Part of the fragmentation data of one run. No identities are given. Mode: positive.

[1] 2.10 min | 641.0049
> 50 %:
640.9980
10–50 %:
229.0733, 294.9975, 316.8978, 318.9095, 327.9917, 356.8891, 357.1816, 373.9584, 404.9973, 434.8833, 546.4045, 552.3635, 559.6459, 568.2642, 591.2469, 602.0292, 622.0333

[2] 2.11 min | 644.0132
> 50 %:
644.0112
10–50 %:
602.0174, 641.0056, 641.5054
≤ 10 %:
216.9505, 318.9944, 327.7784, 328.0035, 380.9981, 479.9818, 489.8989, 542.0109, 562.0394, 600.9707, 603.0208, 620.8002, 639.9770, 641.2396

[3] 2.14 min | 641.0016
> 50 %:
602.0204, 640.9931
10–50 %:
227.9588, 268.9694, 318.0590, 319.1894, 329.9559, 336.9705, 372.2554, 391.1448, 414.9554, 415.9703, 422.4064, 454.8271, 525.4045, 570.8801, 582.0016, 602.0700

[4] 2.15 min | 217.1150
> 50 %:
151.0062, 169.9895, 194.9521, 195.9675, 205.9337, 211.9860
10–50 %:
152.9527, 185.0159, 193.0164, 194.9992

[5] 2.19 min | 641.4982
> 50 %:
602.0281
10–50 %:
166.9753, 223.0192, 265.0043, 307.9317, 339.2361, 413.9933, 461.0880, 502.9273, 519.8779, 538.9766, 546.8854, 559.8389, 582.0207, 603.0356, 637.4594, 637.9709, 641.5071

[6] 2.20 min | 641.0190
> 50 %:
152.9388, 170.0827, 473.9916, 480.9884, 502.4158, 504.8351, 543.0195, 602.0231, 603.0290, 630.6077
10–50 %:
140.0704, 309.1724, 345.0169, 456.0151, 476.9669, 527.7402, 564.7980, 595.9675

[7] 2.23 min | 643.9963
> 50 %:
640.9951
10–50 %:
191.9585, 223.9878, 229.7370, 323.9350, 371.9616, 429.9481, 453.8307, 483.0005, 490.0098, 517.0748, 518.0044, 602.0264, 604.0546, 634.9586, 639.0016, 641.2316, 641.5014

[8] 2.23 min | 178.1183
> 50 %:
119.0464
10–50 %:
81.0725, 109.8776, 120.9555, 147.0791

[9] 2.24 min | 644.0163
> 50 %:
644.0086
10–50 %:
602.0251, 640.9922
≤ 10 %:
150.9773, 220.9612, 328.0035, 332.0114, 356.9523, 406.9407, 459.9916, 538.0164, 540.0208, 562.0109, 567.6574, 600.8666, 614.8668, 615.9117, 641.5144

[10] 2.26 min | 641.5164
> 50 %:
602.0251
10–50 %:
139.0418, 192.8877, 229.9198, 271.9715, 294.8742, 331.9565, 345.9543, 352.9447, 356.8909, 466.8552, 475.9846, 517.9875, 561.5575, 562.0148, 601.9708, 603.0163, 623.0222

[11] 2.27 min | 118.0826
> 50 %:
118.0862
10–50 %:
115.5085
≤ 10 %:
76.9319

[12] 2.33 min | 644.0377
> 50 %:
602.0208
10–50 %:
208.9066, 214.9106, 259.9252, 295.1060, 318.9406, 363.1855, 438.0148, 453.9913, 455.9937, 474.0031, 484.8586, 536.7924, 580.2675, 582.0152, 637.9855, 640.9943, 642.2737

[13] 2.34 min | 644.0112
> 50 %:
644.0101
10–50 %:
602.0187, 640.9996, 641.5075
≤ 10 %:
158.9790, 256.9664, 268.9351, 294.9361, 338.8549, 350.7282, 479.7622, 603.0234, 614.7522, 622.0258, 640.4852, 641.1049, 641.2590, 641.9919

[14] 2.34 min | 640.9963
> 50 %:
602.0229, 641.0032
10–50 %:
121.9971, 245.9299, 292.9301, 314.9567, 334.0125, 345.9958, 378.9624, 439.9773, 455.9995, 479.9786, 522.0041, 540.0102, 541.9922, 577.9526, 603.0192, 617.2450

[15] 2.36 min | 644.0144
> 50 %:
644.0107
10–50 %:
602.0229, 641.0039
≤ 10 %:
198.8957, 381.8312, 457.9757, 481.2738, 509.1819, 532.7354, 558.6999, 589.9382, 603.0309, 617.9811, 622.0133, 641.2618, 641.4913, 642.0082, 642.1091

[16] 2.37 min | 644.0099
> 50 %:
644.0167
10–50 %:
602.0273, 641.0035
≤ 10 %:
223.9178, 316.8468, 318.8534, 341.1804, 374.9744, 496.8408, 517.9931, 540.0067, 573.5883, 582.0129, 601.1241, 601.9438, 622.0260, 641.5018, 641.9875

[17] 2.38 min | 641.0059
> 50 %:
602.0280, 641.0028
10–50 %:
132.9828, 197.9471, 245.9400, 247.0819, 247.9329, 275.9551, 280.1240, 312.9520, 331.0797, 366.9425, 368.1456, 417.9594, 480.7543, 582.0176, 622.0114, 627.1988

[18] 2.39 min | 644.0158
> 50 %:
644.0098
10–50 %:
640.9083, 641.0080
≤ 10 %:
198.9072, 234.8933, 289.9388, 295.1442, 314.9489, 364.0767, 387.8203, 423.7858, 443.1501, 583.0161, 602.0287, 603.0222, 637.9661, 641.5105, 642.0002

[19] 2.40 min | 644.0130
> 50 %:
644.0148
10–50 %:
602.0035, 641.0113, 642.0064
≤ 10 %:
204.9761, 296.9880, 313.8849, 339.3857, 368.8194, 388.2269, 390.6726, 440.7255, 462.9081, 473.8690, 518.0543, 537.7646, 603.0081, 642.4830

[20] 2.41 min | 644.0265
> 50 %:
602.0260, 641.0023
10–50 %:
161.0068, 226.9793, 245.9354, 247.9271, 370.9536, 428.0245, 518.0132, 542.0089, 558.9434, 560.8940, 562.0081, 597.0703, 619.9437, 623.0346, 639.9852, 641.5227

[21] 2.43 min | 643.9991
> 50 %:
640.9949, 641.5084
10–50 %:
405.8491, 468.9518, 478.9569, 498.7528, 502.7807, 519.9922, 526.7270, 529.9871, 575.9949, 580.2319, 598.9717, 602.0258, 619.9614, 641.2352, 641.4564, 641.9973

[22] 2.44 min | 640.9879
> 50 %:
602.0145, 640.9963
10–50 %:
143.9555, 243.7328, 244.9242, 351.9029, 393.0750, 413.9815, 443.8329, 450.9759, 496.9631, 499.9958, 501.8119, 506.9659, 539.0085, 562.0090, 595.1246, 596.9047

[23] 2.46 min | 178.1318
> 50 %:
119.0483
10–50 %:
91.0573, 129.9464, 152.9735, 155.0711, 158.9617

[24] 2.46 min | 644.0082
> 50 %:
644.0125
10–50 %:
232.9216, 582.0181, 602.0206, 641.0071, 641.5005
≤ 10 %:
221.0156, 222.8039, 246.9530, 254.9251, 307.9654, 310.9348, 311.9435, 341.0625, 370.8522, 561.6965, 568.8970, 619.9736

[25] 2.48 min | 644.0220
> 50 %:
644.0137
10–50 %:
125.8670, 522.8727, 543.1305, 582.0067, 602.0195, 641.0175, 642.0419
≤ 10 %:
151.0096, 259.8948, 268.9858, 442.7603, 500.9355, 518.0074, 551.5221, 557.8333, 623.0093, 623.7740

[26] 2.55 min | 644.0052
> 50 %:
644.0110
10–50 %:
602.0251, 641.0052
≤ 10 %:
144.0680, 187.0016, 312.9206, 393.9824, 448.7809, 455.9123, 518.0089, 521.9863, 541.0367, 568.3903, 576.8271, 580.0905, 599.9504, 609.8446, 622.8900

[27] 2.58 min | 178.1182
> 50 %:
119.0498
10–50 %:
115.0534, 131.0017, 134.9928, 155.9819, 163.0399

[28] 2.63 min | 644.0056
> 50 %:
644.0145
10–50 %:
561.5318, 602.0121, 640.9459, 641.0100, 641.5088
≤ 10 %:
338.0070, 373.1895, 395.9929, 444.9104, 520.0018, 522.0021, 541.9905, 557.2859, 591.0164, 629.7431, 638.9736, 641.4666

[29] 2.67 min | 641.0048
> 50 %:
602.0221, 641.0020
10–50 %:
132.9882, 140.0379, 147.0095, 163.1198, 174.0465, 188.9749, 229.9167, 248.9183, 270.9825, 399.9474, 416.8240, 518.0015, 570.7866, 603.0362, 615.0278, 622.0238

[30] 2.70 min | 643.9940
> 50 %:
602.0317, 641.0007
10–50 %:
191.9600, 254.1301, 308.8767, 408.7921, 410.9119, 435.9784, 444.8383, 450.8930, 476.7722, 568.3914, 571.3519, 583.0268, 603.0137, 631.7791, 641.2751, 641.5109

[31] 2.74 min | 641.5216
> 50 %:
602.0347
10–50 %:
84.0511, 110.0723, 126.0365, 191.9567, 209.9534, 225.0884, 311.9485, 324.9384, 368.8614, 415.9720, 450.9871, 461.9807, 517.9968, 569.8889, 576.7394, 582.0279, 601.9747

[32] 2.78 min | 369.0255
> 50 %:
177.1113, 227.9248, 229.9210, 247.9299, 270.0522, 298.7130, 311.2004, 313.1786, 337.2863, 339.2279, 343.7778, 348.9984, 353.9595
10–50 %:
132.9744, 184.9453, 269.9270, 298.0001, 360.0132

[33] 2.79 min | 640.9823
> 50 %:
503.9498, 518.0046, 602.0212
10–50 %:
158.9256, 272.9510, 290.9290, 329.8807, 332.8773, 334.0005, 351.9318, 455.0293, 502.0758, 521.4012, 551.4982, 562.0002, 566.2973, 572.9593, 582.0313

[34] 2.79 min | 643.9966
> 50 %:
603.0327, 641.0082, 641.4945
10–50 %:
204.9711, 270.9986, 284.9430, 305.9925, 315.9511, 329.9687, 369.0269, 439.7112, 459.9888, 546.9580, 547.4976, 562.0001, 582.0153, 602.0159, 625.0557

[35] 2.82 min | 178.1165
> 50 %:
119.0492
10–50 %:
89.0595, 91.0560, 102.9724, 116.9736, 136.9306, 150.0055, 160.0101, 163.9937, 176.0616

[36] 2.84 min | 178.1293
> 50 %:
119.0462
10–50 %:
91.0559, 125.9641, 156.9372

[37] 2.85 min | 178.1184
> 50 %:
91.0560, 119.0507, 149.0133
10–50 %:
79.0221, 87.0430, 131.9725, 136.9211, 139.0269, 152.9671, 154.9415, 169.9898

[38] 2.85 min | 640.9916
> 50 %:
455.9976, 518.0087, 541.9944, 582.0060, 602.0203, 603.0258
10–50 %:
223.9827, 263.9476, 329.9646, 362.3762, 393.9692, 397.9642, 410.3137, 435.9704, 460.9790, 497.9930, 549.0032, 554.7887

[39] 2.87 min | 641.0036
> 50 %:
602.0263, 641.0027
10–50 %:
81.0691, 164.9654, 227.9868, 267.9466, 331.9519, 360.8835, 364.8716, 373.9723, 416.9488, 542.8043, 555.9697, 570.5436, 577.8876, 582.0234, 600.9494, 603.0276

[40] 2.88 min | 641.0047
> 50 %:
602.0209, 640.9963
10–50 %:
161.0249, 164.9289, 244.9231, 292.9690, 319.6567, 393.0947, 408.3047, 412.9558, 437.9014, 480.7067, 512.8610, 553.9479, 582.0122, 589.8879, 603.0255, 612.8019

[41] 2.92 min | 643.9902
> 50 %:
602.0190, 641.0020
10–50 %:
237.9965, 249.1771, 276.9836, 280.8539, 294.9077, 315.2024, 365.0455, 371.9673, 395.9690, 450.9271, 456.9658, 470.1750, 483.7795, 494.0831, 631.5085, 641.5121

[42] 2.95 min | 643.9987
> 50 %:
602.0246, 641.0037, 641.5078
10–50 %:
222.9636, 254.9409, 288.9554, 295.0893, 329.8829, 410.8802, 435.3755, 541.9962, 546.5106, 560.0573, 560.2455, 562.0426, 582.9235, 622.0375, 623.0266

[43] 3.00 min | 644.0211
> 50 %:
602.0182, 641.0032
10–50 %:
206.9651, 246.9341, 247.9290, 267.9415, 268.9504, 269.9757, 373.9730, 424.7545, 517.0114, 547.9001, 581.9966, 601.9598, 603.0192, 639.9584, 641.1496, 641.5152

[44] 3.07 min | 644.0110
> 50 %:
644.0132
10–50 %:
602.0343, 641.0018
≤ 10 %:
120.0010, 159.0052, 227.8698, 286.9900, 309.9584, 356.9964, 357.1015, 404.0431, 546.8973, 554.8631, 570.7917, 582.0206, 601.9671, 622.0341, 641.4399

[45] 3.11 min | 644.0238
> 50 %:
640.9874
10–50 %:
224.9169, 229.1217, 232.9349, 300.2485, 330.9373, 416.9968, 435.9566, 489.8113, 518.4269, 561.0540, 562.0091, 580.5434, 587.0569, 602.0229, 603.0196, 603.9532, 641.5103

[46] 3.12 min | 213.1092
> 50 %:
213.1092
10–50 %:
177.0862
≤ 10 %:
111.0809, 115.0776, 117.9955, 125.9855, 129.9527, 135.1211, 149.9438, 174.9693, 179.9784, 195.1392

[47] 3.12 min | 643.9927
> 50 %:
641.0032
10–50 %:
167.9363, 246.9584, 250.0220, 263.9436, 287.9536, 314.9521, 397.8535, 449.1833, 453.5470, 483.0919, 523.0011, 526.2209, 600.7711, 602.0205, 616.1612, 617.9721, 641.5146

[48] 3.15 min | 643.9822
> 50 %:
602.0247, 640.9977
10–50 %:
226.8568, 258.0898, 277.0037, 287.9567, 352.0061, 355.0307, 374.0368, 439.9394, 509.9558, 510.9399, 520.8832, 545.1133, 579.4140, 583.0219, 622.0344, 640.8194

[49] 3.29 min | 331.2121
> 50 %:
331.2117
10–50 %:
155.0737, 290.9858
≤ 10 %:
98.9832, 115.0085, 124.0397, 136.9522, 151.0368, 159.0675, 162.8957, 171.0117, 191.0600, 219.0559, 271.0657, 286.0562, 302.9470, 321.8556, 329.1878

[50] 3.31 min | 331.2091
> 50 %:
331.2087
10–50 %:
171.0125, 313.0797, 329.1955
≤ 10 %:
121.0461, 136.9376, 165.1149, 207.1207, 247.8488, 248.9475, 287.0618, 288.9617, 311.0154, 313.0499, 314.8713, 317.9214, 328.9846

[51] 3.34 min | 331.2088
> 50 %:
331.2072
10–50 %:
329.1988
≤ 10 %:
124.0853, 139.1051, 200.9491, 220.9263, 224.9095, 236.8754, 239.1114, 256.2079, 293.1628, 295.0884, 304.9371, 310.0500, 313.0226, 327.0194, 329.1704

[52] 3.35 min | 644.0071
> 50 %:
644.0085
10–50 %:
602.0263, 641.0040, 641.5057, 642.0081
≤ 10 %:
162.9143, 261.9441, 276.9390, 300.9424, 315.9885, 316.9618, 386.8675, 452.0733, 500.7589, 509.1215, 539.9642, 577.7399, 624.0732

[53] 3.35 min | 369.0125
> 50 %:
149.0388, 159.0109, 168.0000, 206.9743, 212.9654, 228.9175, 237.9178, 255.0914, 261.1473, 270.9175, 286.9516, 297.9918, 298.9868, 300.8246, 307.7104, 310.8895, 334.9346
10–50 %:
329.1981

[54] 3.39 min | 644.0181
> 50 %:
644.0174
10–50 %:
246.9250, 602.0182
≤ 10 %:
179.0830, 194.9834, 226.9783, 288.8233, 332.9445, 405.1694, 427.8080, 458.8462, 500.9500, 514.9967, 530.8419, 567.5916, 638.9241, 640.4078, 640.9989

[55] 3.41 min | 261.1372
> 50 %:
174.0842, 191.0607, 214.9881, 220.0862, 229.0274, 236.8692, 243.1398, 257.7473, 258.7204

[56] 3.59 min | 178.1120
> 50 %:
119.0488, 119.0943, 172.9520
10–50 %:
91.0529, 120.0516

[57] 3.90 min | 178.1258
> 50 %:
178.1230
10–50 %:
91.0565, 119.0481
≤ 10 %:
132.9737, 136.9336, 151.0967, 152.9682, 167.0228, 175.0991

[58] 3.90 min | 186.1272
> 50 %:
163.1142
10–50 %:
75.0258, 127.0931, 145.1060, 155.0593, 167.0775, 181.1227, 186.1301
≤ 10 %:
77.0071, 122.0539, 128.9386, 135.0819, 146.1085, 170.9709, 177.0206, 181.0221, 181.0937, 181.9489

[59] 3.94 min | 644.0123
> 50 %:
644.0193
10–50 %:
172.8974, 296.8719, 518.0037, 582.5460, 641.0057, 641.4982
≤ 10 %:
197.0913, 251.1003, 352.0117, 358.3894, 437.0047, 524.9042, 538.0170, 579.9951, 597.9527, 602.0240, 641.9880

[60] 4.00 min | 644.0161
> 50 %:
644.0093
10–50 %:
163.0043, 640.9876
≤ 10 %:
202.9941, 204.9756, 224.9576, 290.0110, 293.0081, 333.9455, 390.8145, 391.0207, 453.0074, 514.6830, 525.6869, 598.8580, 600.0660, 602.0499, 622.0500

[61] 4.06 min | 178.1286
> 50 %:
119.0470
10–50 %:
75.0472, 91.0540, 149.0109, 158.9337, 163.0330

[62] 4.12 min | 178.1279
> 50 %:
119.0481
10–50 %:
91.0559, 120.0519, 149.0608, 157.9680, 159.0043

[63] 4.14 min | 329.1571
> 50 %:
329.1571
10–50 %:
283.1532
≤ 10 %:
99.9855, 143.0863, 215.0096, 241.8969, 244.9142, 269.0046, 276.9822, 287.1634, 309.1721, 312.2122, 316.3805, 321.8231, 327.1965

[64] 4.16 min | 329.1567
> 50 %:
329.1574
10–50 %:
283.1579
≤ 10 %:
98.9758, 123.0102, 143.0929, 167.0240, 198.8631, 207.0125, 207.0517, 225.0534, 227.0136, 259.0027, 263.1109, 263.9920, 271.0659, 283.0685, 293.1739, 327.2071

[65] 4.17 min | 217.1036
> 50 %:
217.1046
10–50 %:
181.0809
≤ 10 %:
91.0562, 134.9621, 169.9525, 177.0193, 185.0290, 194.9878, 195.0264, 212.9495

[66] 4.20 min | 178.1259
> 50 %:
178.1219
10–50 %:
91.0547, 119.0489
≤ 10 %:
107.0212, 116.9985, 121.0658, 136.9235, 136.9349, 149.0065

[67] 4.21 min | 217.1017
> 50 %:
217.1050
10–50 %:
121.1065, 176.9701
≤ 10 %:
151.9417, 168.9856, 172.9511, 173.1176, 174.9573, 177.0158, 195.0288, 197.1516, 213.9640

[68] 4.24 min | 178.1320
> 50 %:
119.0504
10–50 %:
91.0525, 92.0577, 97.9927, 146.9600, 156.9726, 159.0102

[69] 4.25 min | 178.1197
> 50 %:
178.1237
10–50 %:
119.0501
≤ 10 %:
91.0541, 116.9746, 153.9431, 164.0361

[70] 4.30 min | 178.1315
> 50 %:
119.0489
10–50 %:
84.9585, 97.9692, 116.9764, 129.9556, 131.0872, 136.9290

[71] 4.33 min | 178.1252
> 50 %:
119.0487, 178.1220
10–50 %:
116.9924, 135.0080
≤ 10 %:
117.0100, 129.9842, 136.9295, 145.0140, 149.0088, 152.0192, 159.0791, 173.9417

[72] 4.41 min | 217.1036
> 50 %:
217.1063
10–50 %:
152.0133, 178.0833
≤ 10 %:
133.9291, 150.9536, 151.9428, 172.9504, 175.0100, 177.0150, 192.9986, 195.0273

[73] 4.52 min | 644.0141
> 50 %:
644.0132
10–50 %:
276.8023, 411.3158, 455.9898, 602.0255
≤ 10 %:
118.9713, 157.0859, 357.1700, 495.2894, 518.0073, 566.0171, 570.4824, 579.8040, 585.7033, 586.0388, 597.9606, 605.1104, 626.8409

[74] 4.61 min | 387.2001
> 50 %:
387.1988
10–50 %:
341.1948
≤ 10 %:
134.0715, 137.0571, 153.0583, 177.1114, 203.0334, 246.9205, 275.1003, 291.1044, 306.0054, 311.3001, 337.3218, 342.1980, 345.1423, 368.1114, 373.2854, 384.3390

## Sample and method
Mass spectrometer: maXis
Study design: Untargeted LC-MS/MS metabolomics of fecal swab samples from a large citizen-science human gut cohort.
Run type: blank
Dataset: AmericanGut3K dataset
